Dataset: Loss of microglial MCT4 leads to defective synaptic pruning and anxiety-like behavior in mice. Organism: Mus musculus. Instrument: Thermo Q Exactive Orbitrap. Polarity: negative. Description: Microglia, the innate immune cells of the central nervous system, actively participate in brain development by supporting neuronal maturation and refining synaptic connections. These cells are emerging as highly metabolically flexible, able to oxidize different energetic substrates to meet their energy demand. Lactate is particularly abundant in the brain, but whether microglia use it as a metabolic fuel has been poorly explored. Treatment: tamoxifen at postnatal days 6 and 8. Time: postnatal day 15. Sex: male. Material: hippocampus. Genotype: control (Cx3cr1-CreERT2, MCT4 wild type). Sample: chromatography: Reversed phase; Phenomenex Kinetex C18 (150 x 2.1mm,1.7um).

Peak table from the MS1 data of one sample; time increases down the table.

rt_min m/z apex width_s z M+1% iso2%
0.06 95.023 5.7e4 15 - - -
0.06 84.008 4.8e4 29 - - -
0.06 101.979 3.1e3 8 - - -
0.08 208.934 4.2e3 5 - - -
0.10 174.961 3.9e3 11 - - -
0.11 91.029 7.2e4 8 - - -
0.11 95.979 7.2e4 3 - - -
0.11 172.141 3.1e3 3 - - -
0.12 92.973 3.6e3 8 - - -
0.12 214.939 3.0e3 11 - - -
0.13 235.100 3.3e3 5 - - -
0.14 222.914 3.2e3 6 - - -
0.16 125.023 3.7e3 12 - - -
0.16 115.002 3.3e3 4 - - -
0.17 136.961 3.4e3 5 - - -
0.17 208.903 3.1e3 7 - - -
0.17 134.972 8.3e4 19 - - -
0.17 145.051 5.0e3 4 - - -
0.17 144.998 3.2e3 4 - - -
0.18 95.979 7.0e4 5 - - -
0.18 96.959 7.0e4 13 - - -
0.18 118.013 3.3e3 20 - - -
0.18 167.070 3.3e3 5 - - -
0.19 169.122 4.0e3 7 - - -
0.19 199.133 4.0e3 22 - - -
0.20 108.044 4.0e3 28 - - -
0.22 95.979 6.7e4 6 - - -
0.22 115.002 3.9e3 3 - - -
0.22 172.141 3.7e3 15 - - -
0.23 116.923 7.0e3 7 - - -
0.23 145.051 5.0e3 5 - - -
0.24 171.019 3.8e3 22 - - -
0.24 241.217 3.0e3 5 - - -
0.24 208.934 4.0e3 7 - - -
0.24 157.050 3.1e3 8 - - -
0.25 91.029 6.5e4 7 - - -
0.25 196.909 5.4e3 16 - - -
0.25 131.035 4.4e3 14 - - -
0.25 147.066 3.9e3 3 - - -
0.25 75.018 3.4e3 10 - - -
0.25 133.013 3.1e3 7 - - -
0.26 96.959 6.4e4 8 - - -
0.26 290.894 4.5e3 27 - - -
0.26 106.013 3.8e3 17 - - -
0.27 92.024 7.2e4 16 - - -
0.27 170.081 3.6e3 6 - - -
0.27 173.081 3.2e3 13 - - -
0.28 137.023 3.1e3 9 - - -
0.29 218.949 5.2e3 25 - - -
0.29 239.059 4.3e3 25 - - -
0.29 178.932 4.1e3 9 - - -
0.29 165.018 3.3e3 15 - - -
0.30 299.098 3.5e3 7 - - -
0.30 76.011 3.0e3 4 - - -
0.30 95.979 6.3e4 3 - - -
0.31 161.912 3.8e3 15 - - -
0.31 104.017 3.0e3 7 - - -
0.32 100.998 5.3e4 9 - - -
0.32 94.982 8.2e3 12 - - -
0.32 146.922 3.5e3 4 - - -
0.33 99.990 8.8e3 6 - - -
0.34 179.946 5.7e3 27 - - -
0.35 92.973 3.2e3 9 - - -
0.35 166.956 3.0e3 4 - - -
0.36 142.974 4.0e3 28 - - -
0.36 130.058 3.8e3 23 - - -
0.36 209.900 3.7e3 17 - - -
0.36 118.031 3.2e3 6 - - -
0.36 200.892 3.2e3 4 - - -
0.37 115.002 4.1e3 11 - - -
0.37 238.912 3.4e3 7 - - -
0.37 134.938 3.4e3 11 - - -
0.38 199.918 4.1e3 28 - - -
0.38 167.019 4.0e3 24 - - -
0.38 165.931 3.4e3 16 - - -
0.38 162.102 3.1e3 9 - - -
0.39 95.979 6.3e4 11 - - -
0.40 100.022 3.1e3 8 - - -
0.41 93.945 4.3e3 28 - - -
0.41 150.001 3.0e3 6 - - -
0.42 149.936 6.7e3 23 - - -
0.42 146.027 3.7e3 10 - - -
0.42 134.895 3.5e3 15 - - -
0.42 157.050 3.2e3 7 - - -
0.42 109.940 4.9e3 16 - - -
0.42 158.949 3.5e3 9 - - -
0.42 136.968 3.2e3 5 - - -
0.42 119.961 3.2e3 5 - - -
0.42 299.098 3.0e3 8 - - -
0.43 193.926 5.8e3 18 - - -
0.43 96.027 3.3e3 6 - - -
0.44 96.959 6.5e4 3 - - -
0.44 222.955 1.3e4 28 - - -
0.44 116.971 3.1e3 10 - - -
0.45 116.923 7.0e3 15 - - -
0.45 270.975 6.8e3 8 - - -
0.45 108.922 3.9e3 28 - - -
0.45 193.072 3.3e3 9 - - -
0.46 187.071 3.4e3 5 - - -
0.46 90.922 3.3e3 12 - - -
